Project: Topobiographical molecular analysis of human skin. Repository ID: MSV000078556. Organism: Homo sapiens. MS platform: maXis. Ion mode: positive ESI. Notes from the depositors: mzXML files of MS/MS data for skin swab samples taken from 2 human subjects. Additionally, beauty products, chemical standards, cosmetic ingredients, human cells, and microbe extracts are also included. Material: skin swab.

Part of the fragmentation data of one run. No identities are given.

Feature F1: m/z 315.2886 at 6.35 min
- above 30% of base peak: 149.060
- 5-30%: 105.033 106.037 107.085 150.062 153.127 169.121 205.192 274.958 278.176 279.171 279.231 297.207
- below 5%: 95.090 99.041 132.102 135.108 138.031 157.130 236.218 237.215 297.166

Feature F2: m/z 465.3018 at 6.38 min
- above 30% of base peak: 385.292
- 5-30%: 127.078 166.090 245.185 265.046 279.201 362.242 363.284 386.295 386.347 387.293 422.693 429.296 458.324 463.281
- below 5%: 225.166 254.117 257.242 283.139 363.056 386.245 391.322

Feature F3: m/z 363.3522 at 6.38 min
- above 30% of base peak: 163.074 164.078
- 5-30%: 105.034 117.090 133.084 203.070 243.098 243.209 244.103 285.076 293.183 305.248 315.260 319.216 320.237 322.128 323.203 324.202 326.245 328.177 341.081 345.236

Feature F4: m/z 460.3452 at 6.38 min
- above 30% of base peak: 363.312
- 5-30%: 105.068 143.085 163.072 177.120 186.062 192.151 195.120 212.151 215.081 232.120 257.254 307.245 315.180 364.313 365.312 387.187 395.672 395.791 412.191 441.326 442.316

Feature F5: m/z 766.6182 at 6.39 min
- above 30% of base peak: 133.084 141.090 169.099 194.102 226.122 251.051 309.175 313.255 369.067 369.189 386.280 423.277 425.220 443.212 455.082 687.365 688.961 727.076 749.504 750.493 751.500 763.298

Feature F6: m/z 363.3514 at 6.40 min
- above 30% of base peak: 105.032 133.084 163.074 163.832 164.080 165.084 195.121 243.097 361.728
- 5-30%: 107.038 113.095 134.089 163.024 249.193 267.050 320.238 361.246

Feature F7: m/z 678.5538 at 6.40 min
- above 30% of base peak: 337.105 365.137
- 5-30%: 105.033 338.111 366.137 601.311 661.445 662.451
- below 5%: 128.064 133.084 191.141 195.070 195.136 236.136 319.202 337.236 338.245 350.718 365.269 415.213 485.752 548.258

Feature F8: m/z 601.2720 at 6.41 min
- above 30% of base peak: 261.110 365.133
- 5-30%: 105.032 163.075 177.117 181.191 190.122 221.141 237.050 271.264 319.234 320.750 337.107 366.138 405.778 499.281 573.634 584.396 593.914 594.408 596.893 598.869

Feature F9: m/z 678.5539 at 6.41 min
- above 30% of base peak: 337.105 365.136
- 5-30%: 163.075 247.207 276.163 291.231 309.200 335.247 338.112 366.140 369.170 662.455
- below 5%: 119.096 133.086 177.116 199.120 248.212 339.113 353.972 367.153 645.910 663.236

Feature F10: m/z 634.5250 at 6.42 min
- above 30% of base peak: 133.087 177.113 337.109 338.110 617.415 618.432
- 5-30%: 104.080 105.070 109.097 121.065 131.074 135.101 212.036 234.044 291.234 323.157 339.108 365.129 372.682 619.428 631.079 631.427

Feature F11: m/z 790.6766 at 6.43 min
- above 30% of base peak: 102.051 177.113 219.129 221.141 309.679 369.359 395.229 398.259 405.193 430.223 435.136 484.226 529.318 578.282 582.300 592.363 771.562 773.569 774.556 787.548 788.461 788.573

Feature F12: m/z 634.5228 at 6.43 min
- above 30% of base peak: 121.065 131.074 133.084 221.137 247.207 257.245 265.164 290.171 295.684 297.128 318.939 337.104 338.117 366.668 405.197 454.347 519.329 573.389 617.424 618.432 619.428 632.763

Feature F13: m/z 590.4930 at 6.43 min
- above 30% of base peak: 177.106 365.137 573.400 574.405
- 5-30%: 107.044 127.148 132.095 133.108 149.065 159.119 172.127 195.120 221.141 253.146 275.057 335.255 337.116 349.263 534.380 575.392 576.414 586.680

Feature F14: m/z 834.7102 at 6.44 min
- above 30% of base peak: 133.082 478.566 514.726 634.645 649.989 770.936 804.332 817.577 832.596
- 5-30%: 123.077 161.133 172.090 181.102 224.129 234.081 246.142 267.171 271.271 352.265 360.194 588.333 599.263

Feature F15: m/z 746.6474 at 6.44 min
- above 30% of base peak: 133.089 209.150 291.229 437.196 461.296 575.269 652.607 727.548 728.523 729.540 730.545 744.538
- 5-30%: 188.102 278.156 283.179 342.206 380.154 391.279 585.890 607.287 685.492 686.406

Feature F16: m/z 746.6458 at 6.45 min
- above 30% of base peak: 353.211 485.297 727.526 729.537 730.539 743.455 744.550
- 5-30%: 111.116 133.086 233.075 285.220 313.286 320.172 354.878 359.737 421.247 517.346 523.269 582.895 686.531 701.453 735.690

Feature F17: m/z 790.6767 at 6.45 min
- above 30% of base peak: 131.070 133.086 236.194 492.251 637.815 773.569 774.567 788.575
- 5-30%: 97.103 167.111 228.977 229.158 328.155 371.243 397.066 429.316 536.229 583.251 603.290 611.100 651.617 682.302

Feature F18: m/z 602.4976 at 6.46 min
- above 30% of base peak: 365.134 381.091
- 5-30%: 124.079 133.084 146.090 177.110 233.080 234.078 261.109 337.098 341.301 345.206 366.138 382.097 409.165 421.132 561.343 571.911 593.919 600.373 600.418 600.886

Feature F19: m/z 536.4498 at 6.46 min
- above 30% of base peak: 133.087 527.878 528.374 528.866
- 5-30%: 144.078 146.093 163.080 199.121 239.189 261.106 282.333 333.206 337.109 361.206 398.763 447.226 509.233 511.002 511.501 515.688 527.380 530.347

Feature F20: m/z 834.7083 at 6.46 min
- above 30% of base peak: 111.118 125.057 127.147 156.082 219.975 225.154 243.119 263.143 269.242 284.958 324.950 436.111 492.339 525.245 593.867 596.152 600.992 698.429 817.589 819.576 832.594 832.745

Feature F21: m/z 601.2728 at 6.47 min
- above 30% of base peak: 133.085 315.284 365.136 366.137 593.918 594.415
- 5-30%: 105.034 163.072 177.113 183.210 208.154 227.236 261.109 265.163 276.154 365.278 494.314 503.309 505.298 596.392 596.896 598.403

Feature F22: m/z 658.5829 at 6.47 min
- above 30% of base peak: 365.129 639.464 641.483 656.491
- 5-30%: 133.083 163.072 175.104 177.113 305.168 317.211 337.101 351.209 366.128 415.200 436.190 568.299 571.331 640.473 642.491 643.482 655.394 656.417

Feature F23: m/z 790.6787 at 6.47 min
- above 30% of base peak: 133.085 429.320 773.560 774.572 788.571
- 5-30%: 119.063 141.085 172.085 234.060 261.108 271.258 316.295 333.951 338.102 353.232 359.187 422.214 445.240 564.291 645.824 747.467 764.375

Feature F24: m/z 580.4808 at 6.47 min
- above 30% of base peak: 149.060 163.075 193.085 571.900
- 5-30%: 105.033 133.090 164.075 177.115 221.117 265.172 299.133 341.105 365.135 369.132 399.148 572.408 572.908 576.890 578.064 578.366 578.856 578.895

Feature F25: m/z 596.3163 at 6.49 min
- above 30% of base peak: 105.034 149.058 163.075 193.085 341.102
- 5-30%: 106.040 133.085 150.062 160.993 162.061 164.077 165.076 177.108 221.116 243.154 342.104 343.100 369.133 399.140 494.304 505.283 594.402

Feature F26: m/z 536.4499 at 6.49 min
- above 30% of base peak: 133.083 177.111 527.875 528.376 530.351 534.338
- 5-30%: 124.083 338.109 421.365 436.773 437.271 437.774 438.281 439.238 516.315 528.879 529.381 530.857 531.339 533.373 534.028 534.831

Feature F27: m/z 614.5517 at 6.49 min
- above 30% of base peak: 133.087 221.137 415.251 595.443 597.457 612.468
- 5-30%: 118.095 139.120 173.133 177.111 272.263 319.235 337.102 352.197 365.793 416.256 461.756 498.965 582.362 594.346 596.441 598.456

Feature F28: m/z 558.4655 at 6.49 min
- above 30% of base peak: 133.085 549.890 550.894
- 5-30%: 102.071 124.079 200.013 232.126 276.156 277.069 289.163 296.197 324.284 385.253 482.274 518.785 546.355 550.433 552.360 552.861 556.377 556.427 556.707

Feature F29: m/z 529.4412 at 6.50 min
- above 30% of base peak: 133.086 177.112 315.292 509.402 520.866 521.365 523.355 526.428 527.434 527.872
- 5-30%: 221.137 252.168 265.169 327.196 333.189 428.262 436.775 437.281 451.354 451.392 523.852 527.315

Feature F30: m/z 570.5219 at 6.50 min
- above 30% of base peak: 133.085 371.224 551.415 553.429 554.434 568.436
- 5-30%: 177.111 187.031 189.046 221.137 269.181 271.259 275.064 309.197 315.290 316.283 337.105 342.754 450.297 472.280 539.369 568.862
